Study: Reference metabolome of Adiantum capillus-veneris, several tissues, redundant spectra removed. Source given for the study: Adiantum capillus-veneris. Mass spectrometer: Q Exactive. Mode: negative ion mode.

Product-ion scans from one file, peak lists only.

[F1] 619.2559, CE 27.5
- 459.1824: 100
- 533.2192: 92
- 619.2552: 69
- 518.1962: 45
- 473.1983: 14
- 416.1641: 13
- 532.2110: 9
- 534.2242: 8
- 460.1858: 8
- 474.2039: 6
- 587.2310: 6
- 519.1987: 5
- 415.1554: 4
- 78.9588: 4
- 503.1713: 4
- 255.2322: 3
- 431.1849: 2
- 70.9753: 2

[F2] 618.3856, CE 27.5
- 61.9883: 100
- 78.9591: 89
- 152.9957: 44
- 255.2330: 42
- 256.2369: 37
- 410.2378: 16
- 391.2274: 16
- 213.1586: 13

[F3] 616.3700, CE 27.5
- 61.9883: 100
- 553.3717: 6
- 255.2334: 3
- 197.1185: 2

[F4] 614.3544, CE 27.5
- 61.9883: 100
- 78.9590: 4
- 152.9957: 3

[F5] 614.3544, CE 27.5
- 61.9883: 100
- 152.9958: 10
- 78.9592: 10
- 315.1458: 7
- 255.2325: 5
- 551.3588: 4
- 256.2363: 2
- 379.1145: 2

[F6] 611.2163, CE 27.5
- 289.1115: 100
- 96.9601: 78
- 61.9883: 10
- 79.9573: 5
- 290.1152: 4
- 221.0088: 4
- 177.0192: 3
- 255.0291: 3
- 145.0297: 2
- 133.0144: 2

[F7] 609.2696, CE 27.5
- 161.0244: 100
- 609.2705: 94
- 135.0453: 76
- 447.2389: 42
- 179.0350: 34
- 133.0296: 28
- 134.0376: 14
- 429.2283: 9
- 137.0244: 5
- 448.2415: 4
- 59.0137: 3
- 61.9882: 3
- 323.0979: 3
- 341.1082: 3
- 71.0137: 3
- 249.1853: 3
- 577.1999: 2
- 136.0482: 2
- 87.0086: 2

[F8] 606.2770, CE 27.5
- 61.9883: 100

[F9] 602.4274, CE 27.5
- 61.9883: 100
- 59.0137: 10
- 78.9588: 7
- 152.9948: 5

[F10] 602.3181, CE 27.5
- 61.9883: 100

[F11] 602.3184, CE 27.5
- 61.9883: 100

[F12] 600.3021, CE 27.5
- 61.9883: 100

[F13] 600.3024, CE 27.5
- 61.9883: 100

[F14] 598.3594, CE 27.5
- 61.9883: 100
- 78.9593: 4
- 255.2324: 3
- 176.0128: 3

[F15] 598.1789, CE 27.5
- 61.9883: 100

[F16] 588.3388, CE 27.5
- 61.9883: 100

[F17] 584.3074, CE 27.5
- 61.9883: 100

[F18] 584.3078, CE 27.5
- 61.9883: 100
- 78.9592: 4
- 255.2331: 2
- 584.3056: 2
- 59.0137: 2

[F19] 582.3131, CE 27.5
- 61.9883: 100
- 59.0138: 7

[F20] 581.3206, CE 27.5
- 61.9883: 100

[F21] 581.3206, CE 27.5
- 61.9883: 100
- 279.2330: 2

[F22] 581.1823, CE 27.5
- 78.9590: 100
- 581.1822: 73
- 196.8947: 50
- 115.9208: 39
- 179.8921: 38
- 236.9261: 29
- 116.9286: 28
- 180.9002: 26
- 152.9958: 21
- 178.8842: 15
- 171.0065: 14
- 99.9257: 11
- 563.1702: 9
- 310.9638: 8
- 235.9175: 8
- 172.9546: 8
- 490.1416: 6
- 473.1393: 6
- 545.1616: 6
- 533.1608: 6
- 96.9696: 5
- 205.9075: 5
- 278.9369: 5
- 276.9570: 4
- 194.8796: 4
- 61.9883: 4
- 206.9155: 4
- 150.9800: 3
- 252.9205: 3
- 208.8945: 3
- 100.9335: 3
- 292.9535: 2
- 164.9049: 2
- 96.9600: 2
- 270.9313: 2
- 197.8955: 2

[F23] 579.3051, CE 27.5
- 61.9883: 100

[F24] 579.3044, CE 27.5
- 61.9883: 100
- 277.2171: 2

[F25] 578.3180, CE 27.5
- 61.9883: 100
- 80.9652: 7
- 279.2326: 7
- 504.3099: 5
- 59.0139: 2

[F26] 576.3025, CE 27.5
- 61.9883: 100
- 80.9653: 3

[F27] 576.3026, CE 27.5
- 61.9883: 100
- 80.9651: 3

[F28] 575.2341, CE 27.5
- 88.9881: 100
- 60.9931: 17
- 59.0138: 5

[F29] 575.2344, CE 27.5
- 88.9881: 100
- 59.0138: 33
- 61.9883: 18
- 60.9930: 16
- 71.0138: 4
- 101.0242: 4
- 89.0246: 2

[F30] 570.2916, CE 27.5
- 61.9883: 100

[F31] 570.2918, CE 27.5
- 61.9883: 100
- 59.0138: 2

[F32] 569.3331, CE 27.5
- 59.0138: 100

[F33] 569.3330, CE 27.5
- 59.0138: 100
- 61.9883: 3

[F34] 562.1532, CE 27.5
- 562.1530: 100
- 313.0599: 99
- 96.9601: 77
- 241.0023: 35
- 57.9756: 27
- 372.0422: 17
- 397.1280: 14
- 342.0853: 13
- 69.9559: 9
- 79.9574: 8
- 61.9883: 8
- 256.9971: 6
- 101.0243: 5
- 80.9651: 5
- 138.9706: 4
- 238.9863: 3
- 59.0139: 3
- 113.0247: 3
- 71.0138: 3
- 87.0087: 3
- 314.0632: 3
- 488.6551: 2

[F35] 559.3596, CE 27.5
- 61.9883: 100

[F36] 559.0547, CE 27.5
- 116.9286: 100
- 99.9259: 25
- 59.0138: 18
- 115.9208: 11
- 515.0651: 8
- 559.0555: 5
- 71.0139: 4
- 72.9931: 3
- 455.0423: 3
- 473.0550: 3
- 101.0244: 3
- 497.0551: 3
- 73.0293: 3
- 184.9181: 2
- 113.0245: 2
- 117.9290: 2
- 89.0245: 2
- 158.9392: 2

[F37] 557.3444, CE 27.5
- 61.9883: 100

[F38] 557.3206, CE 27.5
- 61.9883: 100
- 59.0138: 2

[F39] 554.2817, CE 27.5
- 61.9883: 100

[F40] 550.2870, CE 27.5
- 61.9883: 100
